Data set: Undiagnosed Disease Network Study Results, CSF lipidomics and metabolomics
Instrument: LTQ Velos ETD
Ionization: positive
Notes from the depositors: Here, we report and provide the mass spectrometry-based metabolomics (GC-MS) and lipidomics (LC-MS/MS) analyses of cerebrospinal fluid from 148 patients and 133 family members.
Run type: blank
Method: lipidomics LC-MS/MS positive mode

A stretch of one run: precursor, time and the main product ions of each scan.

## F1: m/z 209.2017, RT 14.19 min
192.1588 | 101 / 191.0779 | 999 / 182.2054 | 485 / 181.2125 | 56 / 177.1866 | 24 / 173.2191 | 25 / 167.0426 | 628 / 163.1331 | 57 / 153.1570 | 115 / 152.1632 | 180 / 151.0826 | 110 / 149.0869 | 492 / 139.1764 | 194 / 135.1763 | 68 / 132.9866 | 32 / 124.0745 | 56 / 123.1014 | 37 / 121.0803 | 42 / 113.0947 | 45 / 109.1335 | 29 / 99.0561 | 27 / 83.1088 | 27

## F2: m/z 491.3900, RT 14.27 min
411.6512 | 224 / 371.1649 | 999 / 357.1479 | 531 / 326.7779 | 216 / 301.8301 | 180 / 192.8397 | 197 / 164.9218 | 680 / 123.9823 | 162 / 95.8726 | 213 / 94.9617 | 173

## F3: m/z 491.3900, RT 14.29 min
483.4981 | 231 / 482.8430 | 497 / 474.2171 | 298 / 473.2575 | 999 / 456.1255 | 239 / 455.1200 | 220 / 449.3145 | 73 / 446.8949 | 174 / 445.3015 | 80 / 433.1721 | 362 / 432.1011 | 212 / 431.1147 | 457 / 429.1760 | 127 / 427.7137 | 70 / 417.2524 | 112 / 409.0714 | 126 / 406.9587 | 138 / 403.3125 | 130 / 391.1569 | 78 / 371.1759 | 168 / 285.1168 | 90 / 270.3073 | 219

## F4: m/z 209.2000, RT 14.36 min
191.1102 | 999 / 190.2111 | 38 / 181.1634 | 35 / 173.1242 | 24 / 167.2072 | 321 / 165.1933 | 33 / 163.1715 | 66 / 153.1917 | 91 / 152.1949 | 177 / 149.1067 | 507 / 147.0746 | 21 / 135.1191 | 55 / 123.0336 | 29 / 107.1067 | 21 / 97.1033 | 25

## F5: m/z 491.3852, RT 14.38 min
491.3856 | 303 / 397.7997 | 149 / 371.1646 | 999 / 357.1469 | 295 / 164.9212 | 536 / 142.9481 | 142 / 133.0861 | 282 / 128.9537 | 167 / 109.9315 | 144

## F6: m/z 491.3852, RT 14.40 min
483.4655 | 367 / 482.8257 | 822 / 474.2212 | 518 / 473.2951 | 999 / 456.1787 | 97 / 455.1826 | 176 / 446.7839 | 233 / 435.2454 | 139 / 433.1502 | 398 / 432.2067 | 121 / 431.2582 | 446 / 429.3916 | 127 / 415.2540 | 96 / 407.0534 | 272 / 406.0358 | 141 / 403.3272 | 220 / 379.0546 | 95 / 371.3297 | 174 / 361.2543 | 125 / 305.2281 | 95 / 270.2094 | 176 / 137.1705 | 101

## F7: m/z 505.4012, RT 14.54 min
497.4780 | 392 / 496.8510 | 999 / 488.2721 | 389 / 487.3083 | 594 / 470.2519 | 78 / 469.2958 | 120 / 461.2635 | 146 / 447.1823 | 341 / 446.0727 | 85 / 445.1789 | 316 / 443.1870 | 87 / 431.2775 | 76 / 429.1226 | 109 / 420.9829 | 68 / 419.7885 | 110 / 417.2488 | 122 / 411.2734 | 59 / 405.9633 | 58 / 405.1836 | 76 / 389.1102 | 69 / 385.1040 | 63 / 375.1693 | 103

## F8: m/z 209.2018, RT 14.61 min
209.2008 | 599 / 206.2477 | 28 / 192.2349 | 130 / 191.0680 | 999 / 182.2186 | 425 / 181.2044 | 40 / 173.1731 | 48 / 167.9113 | 40 / 167.0696 | 415 / 163.1548 | 80 / 153.1832 | 94 / 152.1072 | 310 / 151.0618 | 124 / 148.9513 | 516 / 139.1739 | 207 / 138.0889 | 21 / 137.0789 | 27 / 135.1609 | 59 / 124.1433 | 116 / 123.0457 | 42

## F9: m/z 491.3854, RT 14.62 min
371.1646 | 999 / 357.1501 | 305 / 164.9212 | 487 / 123.1175 | 322

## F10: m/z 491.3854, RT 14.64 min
483.0198 | 472 / 474.2957 | 301 / 473.3326 | 999 / 463.6878 | 72 / 455.3444 | 140 / 447.2440 | 102 / 445.2887 | 117 / 435.1620 | 119 / 433.2013 | 336 / 432.2480 | 110 / 431.1655 | 377 / 427.3287 | 103 / 414.1432 | 71 / 407.1157 | 143 / 405.8026 | 213 / 403.2693 | 189 / 379.1454 | 87 / 371.2297 | 117 / 342.1265 | 76 / 341.1183 | 70 / 319.1234 | 71 / 123.0624 | 95

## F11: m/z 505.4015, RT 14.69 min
496.9853 | 999 / 488.2219 | 547 / 487.1183 | 622 / 473.2960 | 57 / 469.1746 | 99 / 462.1173 | 111 / 461.0899 | 100 / 459.2574 | 59 / 447.1461 | 204 / 446.2818 | 150 / 445.1442 | 290 / 443.3871 | 58 / 431.0967 | 88 / 423.0474 | 64 / 421.0883 | 169 / 420.2495 | 162 / 417.1521 | 102 / 405.1234 | 85 / 401.1817 | 64 / 385.1233 | 101 / 329.2164 | 59 / 321.1997 | 79

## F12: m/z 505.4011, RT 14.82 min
497.1253 | 999 / 488.3061 | 317 / 487.4657 | 429 / 470.3385 | 93 / 469.1364 | 50 / 463.2924 | 53 / 462.1880 | 55 / 461.2308 | 186 / 447.2298 | 210 / 446.0825 | 82 / 445.0675 | 143 / 443.3318 | 117 / 421.0774 | 71 / 417.3220 | 82 / 385.3205 | 134 / 384.4172 | 82 / 375.2472 | 92 / 365.1905 | 83 / 345.1618 | 74 / 329.2055 | 73 / 291.2952 | 74 / 180.9450 | 53

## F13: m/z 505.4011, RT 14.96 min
499.7859 | 109 / 497.0596 | 999 / 488.3618 | 291 / 487.3440 | 230 / 470.1247 | 101 / 463.3752 | 64 / 448.0714 | 71 / 447.2834 | 183 / 446.0557 | 140 / 445.2820 | 294 / 443.1892 | 109 / 431.2253 | 76 / 429.4267 | 79 / 421.1390 | 107 / 401.0715 | 109 / 385.1666 | 114 / 377.3218 | 90 / 371.1286 | 66 / 357.1499 | 85 / 327.2460 | 117 / 293.3260 | 63 / 283.2155 | 80

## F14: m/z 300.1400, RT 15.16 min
283.1562 | 999 / 282.1053 | 592 / 258.0993 | 56 / 255.2049 | 61 / 244.1420 | 42 / 242.1481 | 106 / 241.1296 | 252 / 240.2218 | 116 / 239.2669 | 71 / 237.0176 | 44 / 215.0149 | 45 / 200.1396 | 47 / 177.2057 | 59 / 168.0712 | 66 / 156.0983 | 62 / 123.0680 | 64

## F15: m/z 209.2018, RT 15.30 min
191.0927 | 999 / 182.2292 | 374 / 181.0792 | 72 / 177.2239 | 24 / 167.1481 | 379 / 163.2138 | 79 / 153.1367 | 102 / 152.1650 | 302 / 151.0679 | 73 / 149.0289 | 478 / 139.1042 | 313 / 135.0128 | 61 / 133.0818 | 59 / 125.1500 | 22 / 123.0991 | 24 / 121.1204 | 80 / 113.1526 | 47 / 111.1109 | 39 / 99.0886 | 22

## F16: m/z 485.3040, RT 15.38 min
453.0894 | 366 / 425.1798 | 540 / 353.1936 | 999 / 344.1912 | 389 / 295.1504 | 434 / 267.1215 | 511 / 256.2658 | 663 / 255.1206 | 719 / 253.1362 | 383 / 251.1275 | 501 / 237.1099 | 440 / 209.0791 | 505 / 195.0990 | 843 / 183.0641 | 423 / 181.0848 | 914 / 164.9210 | 769 / 164.8117 | 334 / 142.8733 | 300 / 133.0869 | 377 / 132.9877 | 387 / 123.0420 | 719

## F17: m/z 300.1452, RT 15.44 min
283.2451 | 999 / 282.2085 | 371 / 265.1710 | 56 / 264.2054 | 60 / 258.2441 | 33 / 254.1261 | 35 / 242.2391 | 112 / 241.0270 | 86 / 239.9502 | 109 / 237.2667 | 79 / 228.1341 | 33 / 213.1551 | 58 / 212.2125 | 53 / 200.1433 | 45 / 169.1233 | 33 / 155.0262 | 34

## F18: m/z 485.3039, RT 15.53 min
476.9641 | 254 / 476.1127 | 205 / 468.3021 | 346 / 467.2517 | 999 / 466.3525 | 150 / 449.1993 | 199 / 441.1986 | 208 / 427.1311 | 451 / 426.1016 | 200 / 425.0775 | 948 / 411.1450 | 178 / 401.0741 | 151 / 400.3082 | 160 / 397.1024 | 330 / 365.1248 | 197 / 359.2589 | 289 / 355.1414 | 264 / 353.2856 | 211 / 339.2411 | 204 / 295.1351 | 154 / 223.0668 | 155 / 181.0444 | 194

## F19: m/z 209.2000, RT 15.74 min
192.2471 | 73 / 191.0561 | 999 / 182.8761 | 26 / 182.1679 | 467 / 181.1372 | 60 / 177.1824 | 41 / 173.2112 | 54 / 168.0067 | 25 / 167.0735 | 524 / 163.1736 | 44 / 153.1917 | 129 / 152.1793 | 265 / 151.0610 | 120 / 149.0516 | 444 / 139.1500 | 275 / 135.0605 | 35 / 133.1373 | 22 / 124.1617 | 120 / 123.1200 | 57 / 121.1317 | 38 / 110.1514 | 27

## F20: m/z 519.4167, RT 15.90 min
513.2745 | 225 / 510.8866 | 134 / 502.4572 | 329 / 501.3889 | 999 / 484.2978 | 142 / 483.3588 | 163 / 476.0398 | 110 / 462.0901 | 143 / 461.1954 | 499 / 460.1627 | 113 / 459.1448 | 505 / 456.9041 | 191 / 445.1943 | 152 / 435.3039 | 180 / 434.4480 | 223 / 420.7534 | 132 / 405.2918 | 119 / 403.3773 | 108 / 387.2438 | 217 / 353.2418 | 112 / 329.0791 | 115 / 327.1144 | 124

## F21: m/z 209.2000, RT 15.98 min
192.2461 | 105 / 191.0620 | 999 / 182.2226 | 438 / 181.1677 | 100 / 177.1688 | 26 / 167.0786 | 423 / 165.1834 | 24 / 153.1826 | 118 / 152.1337 | 313 / 151.1580 | 74 / 149.0163 | 550 / 139.0777 | 301 / 137.0692 | 24 / 124.1511 | 91 / 123.1193 | 37 / 121.1478 | 41 / 100.1172 | 120

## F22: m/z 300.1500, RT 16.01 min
284.0660 | 38 / 283.1367 | 999 / 282.0641 | 399 / 265.2335 | 47 / 264.1916 | 43 / 257.8971 | 42 / 256.9361 | 55 / 254.2049 | 75 / 242.2786 | 45 / 239.9837 | 34 / 237.0683 | 47 / 214.0797 | 38

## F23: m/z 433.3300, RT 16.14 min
416.3544 | 156 / 415.3012 | 168 / 398.2395 | 27 / 387.4275 | 20 / 375.2279 | 67 / 373.0385 | 64 / 345.1729 | 46 / 343.1322 | 40 / 322.8944 | 49 / 320.9258 | 103 / 307.2623 | 220 / 293.2050 | 249 / 289.0876 | 836 / 275.1312 | 999 / 149.0226 | 180 / 141.1081 | 716 / 127.0855 | 685 / 99.1381 | 171

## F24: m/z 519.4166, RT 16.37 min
510.9187 | 131 / 502.3104 | 346 / 501.2974 | 999 / 490.3288 | 133 / 483.3189 | 123 / 476.1510 | 124 / 475.0064 | 257 / 462.2280 | 112 / 461.1829 | 753 / 460.1738 | 126 / 459.0863 | 693 / 457.1981 | 110 / 445.3033 | 170 / 434.4768 | 390 / 431.4084 | 228 / 413.1269 | 143 / 403.3529 | 116 / 399.2032 | 103 / 389.2498 | 123 / 387.2664 | 197 / 313.2645 | 108 / 199.8004 | 99

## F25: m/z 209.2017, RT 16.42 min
191.1142 | 999 / 177.2081 | 56 / 173.0708 | 26 / 167.1534 | 557 / 153.1356 | 150 / 152.1349 | 244 / 151.1299 | 115 / 149.0565 | 776 / 139.0923 | 354 / 137.0012 | 23 / 133.1078 | 71 / 123.0428 | 86 / 113.1141 | 103 / 109.0874 | 54

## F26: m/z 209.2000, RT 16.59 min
192.1583 | 222 / 191.0891 | 999 / 182.2190 | 586 / 181.1589 | 76 / 167.1581 | 449 / 165.0012 | 34 / 163.1634 | 56 / 153.1451 | 135 / 152.1048 | 301 / 151.0352 | 186 / 149.0148 | 550 / 139.1686 | 267 / 138.1223 | 41 / 134.9946 | 85 / 124.0787 | 72 / 113.1224 | 87 / 100.1110 | 166

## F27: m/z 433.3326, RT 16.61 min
424.7790 | 29 / 416.2699 | 165 / 415.2025 | 214 / 397.2606 | 32 / 375.0994 | 57 / 373.0826 | 58 / 348.9072 | 43 / 329.1804 | 23 / 322.9794 | 72 / 320.9543 | 72 / 318.9854 | 32 / 307.1200 | 187 / 305.2179 | 23 / 293.1347 | 190 / 289.1003 | 883 / 287.1149 | 30 / 275.0525 | 999 / 211.0931 | 25 / 148.9934 | 172 / 141.0936 | 743 / 127.1095 | 716 / 85.0827 | 363

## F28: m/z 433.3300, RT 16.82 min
433.3317 | 442 / 416.3170 | 300 / 415.3370 | 240 / 397.3578 | 28 / 389.0811 | 40 / 375.0896 | 73 / 373.1119 | 120 / 347.9543 | 49 / 345.2102 | 29 / 322.9313 | 64 / 320.9358 | 107 / 319.1375 | 27 / 307.1787 | 208 / 293.1588 | 255 / 289.1858 | 982 / 275.0839 | 999 / 273.9098 | 60 / 149.0345 | 258 / 141.1007 | 832 / 127.1034 | 649 / 99.0933 | 157 / 85.1208 | 445

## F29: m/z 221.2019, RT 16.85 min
204.0579 | 286 / 203.1794 | 999 / 185.1499 | 63 / 179.1860 | 225 / 175.1138 | 244 / 165.0682 | 84 / 164.1394 | 44 / 163.1646 | 171 / 162.0939 | 86 / 161.1620 | 271 / 159.1002 | 28 / 151.1439 | 40 / 149.1443 | 62 / 147.1248 | 26 / 137.1035 | 25 / 136.1788 | 46 / 133.1501 | 78 / 112.9524 | 38 / 111.0811 | 30 / 95.1188 | 20

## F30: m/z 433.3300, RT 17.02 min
416.2250 | 211 / 415.2209 | 237 / 398.2605 | 27 / 397.2863 | 29 / 389.2385 | 24 / 375.1643 | 98 / 373.1404 | 72 / 345.1289 | 43 / 322.9334 | 47 / 320.9231 | 133 / 307.1218 | 221 / 293.1028 | 210 / 289.0350 | 999 / 275.1269 | 890 / 167.1210 | 25 / 148.9978 | 214 / 141.1056 | 817 / 140.1010 | 23 / 127.0982 | 814 / 99.1075 | 203 / 85.0969 | 399

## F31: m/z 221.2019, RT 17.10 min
204.1470 | 221 / 203.1709 | 999 / 193.1784 | 126 / 185.1452 | 72 / 179.0896 | 226 / 175.0544 | 108 / 172.8484 | 36 / 165.1571 | 201 / 164.1360 | 78 / 163.2036 | 237 / 162.1213 | 143 / 157.1837 | 30 / 153.0910 | 27 / 149.0836 | 30 / 147.1122 | 55 / 137.0015 | 60 / 133.1052 | 52 / 125.1192 | 96 / 120.9485 | 35 / 113.0372 | 54 / 111.1261 | 82 / 109.1435 | 30

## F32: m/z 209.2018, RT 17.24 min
192.1798 | 194 / 191.0658 | 999 / 182.2179 | 620 / 181.1563 | 52 / 177.0802 | 23 / 173.1386 | 26 / 168.1213 | 32 / 167.0434 | 446 / 166.2069 | 121 / 163.1651 | 102 / 153.1752 | 172 / 152.1307 | 300 / 151.0925 | 96 / 149.0326 | 589 / 139.1639 | 200 / 138.0762 | 39 / 135.1081 | 33 / 124.0626 | 66 / 113.1488 | 35 / 109.1082 | 32 / 100.1174 | 168 / 83.0911 | 43

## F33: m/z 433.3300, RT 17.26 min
416.1570 | 168 / 415.1562 | 176 / 397.2981 | 28 / 391.2641 | 30 / 375.1515 | 36 / 373.1672 | 46 / 361.0346 | 26 / 350.9654 | 29 / 345.2256 | 31 / 322.8905 | 56 / 320.9115 | 78 / 307.1275 | 215 / 293.0893 | 221 / 289.1154 | 999 / 287.7631 | 42 / 275.1006 | 771 / 274.3394 | 94 / 149.0588 | 191 / 141.0789 | 681 / 127.0672 | 628 / 99.0728 | 161 / 85.1002 | 412

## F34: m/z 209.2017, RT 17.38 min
191.0892 | 999 / 182.2269 | 427 / 173.1994 | 32 / 167.0696 | 342 / 166.1910 | 52 / 163.1278 | 52 / 153.1794 | 91 / 152.1464 | 215 / 151.0481 | 98 / 149.0219 | 515 / 135.1366 | 29 / 124.1347 | 74 / 123.1472 | 20 / 95.1150 | 21

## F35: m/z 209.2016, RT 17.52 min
206.2399 | 26 / 192.1845 | 195 / 191.0832 | 999 / 182.1758 | 606 / 181.1758 | 104 / 177.1206 | 29 / 167.9588 | 29 / 167.0643 | 531 / 165.1951 | 26 / 163.0869 | 60 / 153.0335 | 158 / 152.1068 | 287 / 151.1743 | 105 / 149.0449 | 647 / 147.1513 | 23 / 140.0620 | 21 / 139.1773 | 370 / 135.0770 | 67 / 123.1615 | 26 / 113.1135 | 56 / 109.0718 | 31 / 99.0327 | 30

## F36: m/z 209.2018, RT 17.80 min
192.2330 | 256 / 191.0808 | 999 / 182.1933 | 486 / 181.1447 | 62 / 177.0133 | 41 / 173.2201 | 43 / 168.1356 | 35 / 167.0917 | 402 / 166.1203 | 43 / 163.1627 | 72 / 153.0911 | 121 / 152.1220 | 237 / 151.0756 | 156 / 149.0686 | 643 / 139.1359 | 310 / 135.1387 | 47 / 133.1719 | 31 / 121.1227 | 24 / 113.0590 | 21 / 111.1270 | 22

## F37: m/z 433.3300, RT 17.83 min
393.6944 | 41 / 361.0935 | 42 / 318.9216 | 40 / 303.9474 | 47 / 271.8680 | 41 / 271.2336 | 41 / 212.8725 | 46 / 210.9513 | 187 / 208.9549 | 161 / 198.9249 | 46 / 191.9240 | 49 / 190.0928 | 34 / 171.8898 | 39 / 156.8206 | 46 / 149.0238 | 999 / 133.0873 | 45 / 99.8820 | 37 / 98.9842 | 496

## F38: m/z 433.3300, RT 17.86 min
433.3344 | 403 / 425.0367 | 27 / 416.2379 | 235 / 415.2198 | 261 / 397.0697 | 30 / 389.0986 | 62 / 375.2921 | 52 / 373.1522 | 104 / 348.9630 | 26 / 345.2206 | 31 / 322.8406 | 58 / 320.8179 | 104 / 307.1952 | 235 / 293.1747 | 276 / 289.1820 | 904 / 275.0770 | 999 / 273.8553 | 31 / 167.0812 | 30 / 149.1036 | 246 / 141.1155 | 907 / 127.0895 | 829 / 85.0906 | 454

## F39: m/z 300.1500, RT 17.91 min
283.1257 | 999 / 282.1268 | 483 / 258.9932 | 35 / 258.0961 | 78 / 241.9880 | 99 / 241.1452 | 88 / 240.2107 | 53 / 237.1363 | 47

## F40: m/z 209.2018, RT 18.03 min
192.2389 | 228 / 191.2328 | 999 / 177.1845 | 41 / 167.0957 | 390 / 163.1576 | 96 / 153.1560 | 80 / 152.1993 | 362 / 151.1566 | 62 / 149.0562 | 551 / 139.1220 | 330 / 135.0960 | 73 / 124.1395 | 99 / 123.1120 | 30 / 121.1246 | 45 / 109.0878 | 44 / 100.1054 | 242

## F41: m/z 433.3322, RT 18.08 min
416.2839 | 215 / 415.3655 | 185 / 397.4476 | 35 / 375.1065 | 55 / 373.0711 | 69 / 359.2544 | 23 / 348.0683 | 27 / 345.0904 | 32 / 329.2424 | 36 / 322.9731 | 46 / 320.9508 | 103 / 307.1852 | 196 / 303.1773 | 27 / 293.2404 | 243 / 289.0562 | 957 / 275.0410 | 999 / 211.0623 | 27 / 208.9109 | 22 / 149.0125 | 235 / 141.0955 | 745 / 127.0925 | 585 / 99.1099 | 139

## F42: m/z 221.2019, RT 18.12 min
204.1671 | 343 / 203.1551 | 999 / 193.1170 | 69 / 189.1594 | 58 / 185.2139 | 28 / 179.1000 | 216 / 178.0308 | 30 / 175.8686 | 50 / 175.1216 | 190 / 173.1822 | 59 / 165.2132 | 102 / 164.1393 | 38 / 163.1492 | 207 / 162.0755 | 34 / 161.1278 | 240 / 147.1907 | 76 / 137.0432 | 69 / 133.1392 | 29 / 125.0837 | 50 / 121.1510 | 77 / 119.0505 | 80 / 109.1248 | 59

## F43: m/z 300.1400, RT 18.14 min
283.0927 | 999 / 282.2726 | 331 / 265.2523 | 78 / 264.2521 | 81 / 258.8475 | 66 / 255.2955 | 111 / 254.0989 | 141 / 241.0930 | 162 / 240.0402 | 212 / 219.1119 | 49

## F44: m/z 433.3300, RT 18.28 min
416.2599 | 227 / 415.2339 | 182 / 403.2935 | 26 / 397.1208 | 26 / 389.1724 | 37 / 374.9043 | 125 / 373.0777 | 56 / 349.0669 | 53 / 345.1930 | 56 / 322.9555 | 64 / 320.9192 | 79 / 318.8922 | 21 / 307.1856 | 200 / 293.0792 | 200 / 289.0924 | 953 / 275.0674 | 999 / 273.0733 | 24 / 148.9969 | 191 / 141.1517 | 759 / 127.0635 | 619 / 99.0669 | 154

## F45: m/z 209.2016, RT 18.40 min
206.1600 | 31 / 192.1678 | 279 / 191.1310 | 999 / 182.2265 | 649 / 173.2095 | 22 / 168.0682 | 25 / 167.0756 | 398 / 166.2095 | 80 / 163.0781 | 115 / 153.1997 | 146 / 151.1967 | 124 / 149.0299 | 746 / 139.1582 | 330 / 135.1393 | 62 / 113.1236 | 26 / 109.1451 | 25

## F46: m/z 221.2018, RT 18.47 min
219.1478 | 24 / 204.1713 | 226 / 203.2141 | 999 / 193.1914 | 125 / 180.1798 | 33 / 179.1475 | 82 / 175.1332 | 198 / 173.1873 | 41 / 165.0826 | 37 / 164.1739 | 22 / 163.1931 | 159 / 162.0950 | 41 / 161.0944 | 95 / 150.1765 | 74 / 149.1890 | 74 / 147.1601 | 48 / 137.0765 | 25 / 135.0632 | 57 / 123.0758 | 74 / 111.0768 | 67 / 109.1180 | 54 / 81.0810 | 22

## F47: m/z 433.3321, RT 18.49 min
416.1971 | 213 / 415.2299 | 232 / 397.2450 | 31 / 388.9558 | 24 / 374.8752 | 84 / 373.1048 | 74 / 348.0752 | 55 / 345.1625 | 28 / 322.9545 | 84 / 320.9064 | 69 / 318.9847 | 27 / 307.1737 | 251 / 293.1012 | 235 / 289.1000 | 879 / 288.1591 | 45 / 277.1372 | 24 / 275.0533 | 999 / 149.0209 | 210 / 141.1765 | 740 / 127.0835 | 613 / 99.0405 | 146 / 85.0245 | 390

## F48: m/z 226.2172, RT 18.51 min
209.2212 | 175 / 208.1750 | 411 / 197.9760 | 23 / 192.1873 | 33 / 191.1981 | 47 / 184.9149 | 31 / 184.1799 | 77 / 180.1873 | 65 / 167.1523 | 855 / 166.1153 | 892 / 155.1874 | 49 / 154.1206 | 55 / 150.1361 | 218 / 142.1281 | 23 / 141.1230 | 512 / 140.0579 | 27 / 138.1758 | 35 / 136.1595 | 42 / 127.1215 | 49 / 124.1488 | 48 / 100.9281 | 24 / 100.0950 | 999

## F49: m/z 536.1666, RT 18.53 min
503.1100 | 22 / 415.0379 | 460 / 359.0297 | 93 / 355.0708 | 29 / 344.9774 | 143 / 341.0188 | 154 / 326.9668 | 126 / 299.0625 | 588 / 281.0520 | 999 / 239.0957 | 36 / 225.0437 | 29 / 223.0643 | 95 / 221.0850 | 137 / 167.0558 | 47 / 149.0453 | 445 / 147.0661 | 150

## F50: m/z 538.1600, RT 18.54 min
417.0359 | 807 / 416.0382 | 146 / 415.0383 | 115 / 361.0266 | 128 / 346.9752 | 191 / 344.9773 | 74 / 343.0164 | 206 / 341.0192 | 78 / 328.9644 | 151 / 301.0600 | 562 / 300.0630 | 214 / 299.0624 | 467 / 283.0493 | 999 / 282.0524 | 404 / 281.0521 | 799 / 225.0597 | 71 / 223.0668 | 113 / 221.0852 | 153 / 151.0419 | 182 / 150.0443 | 98 / 149.0453 | 672 / 147.0660 | 218

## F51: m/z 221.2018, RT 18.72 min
217.0320 | 20 / 204.1789 | 241 / 203.1349 | 999 / 193.1640 | 108 / 179.1893 | 106 / 177.1793 | 24 / 175.1493 | 282 / 165.1257 | 116 / 163.0867 | 294 / 161.9868 | 111 / 161.1075 | 180 / 151.1185 | 49 / 137.1330 | 76 / 136.1164 | 30 / 133.1740 | 93 / 127.0016 | 27 / 125.0801 | 121 / 123.1459 | 80

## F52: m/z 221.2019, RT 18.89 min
219.2085 | 45 / 204.1355 | 432 / 203.2049 | 999 / 193.1906 | 143 / 189.1251 | 68 / 185.0308 | 21 / 179.1891 | 277 / 177.1864 | 61 / 175.9208 | 22 / 165.1127 | 271 / 163.1568 | 145 / 162.0527 | 103 / 149.1332 | 48 / 147.1267 | 25 / 137.1586 | 73 / 132.8822 | 64 / 125.0519 | 46 / 113.1381 | 72 / 109.0374 | 27

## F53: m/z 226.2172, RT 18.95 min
209.1565 | 225 / 208.2672 | 372 / 198.2176 | 25 / 168.2004 | 194 / 167.1956 | 766 / 166.1397 | 595 / 154.9886 | 29 / 152.1611 | 56 / 150.1401 | 225 / 143.0862 | 62 / 142.0486 | 26 / 141.1505 | 357 / 137.0659 | 23 / 100.1085 | 999 / 98.1350 | 25 / 57.9637 | 54

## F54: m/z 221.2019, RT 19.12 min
204.0697 | 289 / 203.1388 | 999 / 193.2442 | 68 / 179.1838 | 240 / 177.1336 | 102 / 175.1672 | 241 / 165.1524 | 126 / 163.2042 | 313 / 161.0744 | 291 / 159.1434 | 31 / 151.1747 | 52 / 149.0204 | 31 / 147.1398 | 39 / 143.0021 | 55 / 138.1612 | 27 / 137.1524 | 59 / 136.1384 | 21 / 133.0716 | 104 / 113.0368 | 89 / 111.1248 | 57 / 110.0998 | 24

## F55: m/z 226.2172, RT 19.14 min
209.2465 | 218 / 208.1767 | 555 / 192.0380 | 33 / 184.1897 | 92 / 182.0955 | 58 / 180.2152 | 91 / 169.1869 | 112 / 168.1839 | 199 / 167.1990 | 999 / 166.1139 | 719 / 164.2041 | 31 / 155.1903 | 62 / 154.1120 | 26 / 150.1239 | 297 / 141.9292 | 23 / 141.1449 | 428 / 139.1803 | 25 / 127.1276 | 67 / 124.1560 | 38 / 123.1563 | 211 / 100.0360 | 800 / 86.0796 | 807

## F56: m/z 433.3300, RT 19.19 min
416.1611 | 201 / 415.1958 | 172 / 397.2841 | 29 / 391.2231 | 31 / 387.2792 | 27 / 375.2334 | 73 / 373.1325 | 95 / 359.2160 | 23 / 322.9449 | 84 / 320.9629 | 94 / 319.2186 | 29 / 307.1122 | 191 / 302.7981 | 28 / 293.0961 | 277 / 289.1089 | 931 / 275.0583 | 999 / 211.0771 | 28 / 149.0553 | 168 / 141.1523 | 700 / 127.0816 | 577 / 99.0945 | 209 / 85.0922 | 404

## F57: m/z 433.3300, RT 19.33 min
275.2605 | 40 / 240.2072 | 43 / 210.9509 | 195 / 208.9542 | 131 / 149.0238 | 999 / 112.9734 | 46 / 103.0970 | 40 / 100.0457 | 35 / 98.9843 | 480

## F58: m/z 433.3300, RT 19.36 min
424.6917 | 34 / 416.2872 | 244 / 415.3033 | 183 / 397.2311 | 48 / 391.1563 | 25 / 375.0962 | 61 / 373.0508 | 85 / 351.2011 | 25 / 344.9578 | 54 / 322.9545 | 107 / 322.1261 | 25 / 320.9135 | 75 / 319.3281 | 26 / 307.1537 | 177 / 293.1616 | 293 / 289.0630 | 999 / 275.0620 | 975 / 167.0687 | 29 / 148.9740 | 208 / 141.1484 | 747 / 127.1021 | 799 / 85.0783 | 426

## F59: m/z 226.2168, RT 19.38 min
209.1662 | 257 / 208.0752 | 418 / 198.1663 | 49 / 197.0578 | 25 / 194.2006 | 21 / 193.0479 | 21 / 190.0932 | 26 / 185.1736 | 31 / 184.1784 | 64 / 180.2136 | 79 / 169.1971 | 176 / 167.1549 | 999 / 166.1331 | 764 / 154.1613 | 29 / 152.0766 | 46 / 150.1931 | 244 / 142.1539 | 45 / 141.1198 | 531 / 127.1401 | 97 / 123.1218 | 201 / 95.1058 | 25 / 86.1198 | 900

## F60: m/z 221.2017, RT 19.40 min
221.1995 | 999 / 204.1174 | 83 / 203.1978 | 309 / 193.1020 | 39 / 192.0292 | 7 / 185.1769 | 13 / 179.1715 | 29 / 177.1344 | 40 / 173.1772 | 31 / 165.0236 | 50 / 164.1617 | 13 / 163.1215 | 85 / 162.0487 | 65 / 161.0540 | 102 / 151.1021 | 8 / 139.0982 | 8 / 133.1697 | 13 / 127.0853 | 19 / 119.1427 | 12 / 109.1263 | 16

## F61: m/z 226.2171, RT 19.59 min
209.1961 | 153 / 208.2266 | 466 / 185.2063 | 22 / 180.1203 | 80 / 170.0935 | 21 / 167.1513 | 864 / 166.1944 | 858 / 154.9404 | 37 / 150.1407 | 158 / 141.1188 | 515 / 138.1351 | 26 / 136.1771 | 26 / 125.0754 | 24 / 123.0787 | 145 / 122.0023 | 27 / 100.1290 | 896 / 86.0751 | 999 / 72.0976 | 75 / 57.9744 | 21

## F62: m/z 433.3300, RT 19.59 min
334.0624 | 47 / 305.0364 | 35 / 285.9552 | 47 / 210.9510 | 152 / 210.2431 | 46 / 208.9535 | 152 / 185.8050 | 40 / 149.0237 | 999 / 133.9725 | 39 / 133.0877 | 50 / 99.0948 | 39 / 98.9842 | 540 / 98.0526 | 49

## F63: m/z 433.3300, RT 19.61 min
433.3273 | 429 / 416.2001 | 257 / 415.1831 | 174 / 398.3414 | 30 / 397.3386 | 29 / 389.4251 | 31 / 375.1302 | 64 / 373.1807 | 72 / 345.2443 | 30 / 322.9859 | 75 / 320.9790 | 91 / 319.1501 | 27 / 307.2646 | 180 / 293.1940 | 293 / 289.1281 | 999 / 287.2909 | 39 / 283.1249 | 27 / 275.0983 | 973 / 148.9894 | 244 / 141.1280 | 783 / 127.0778 | 731 / 85.0820 | 409
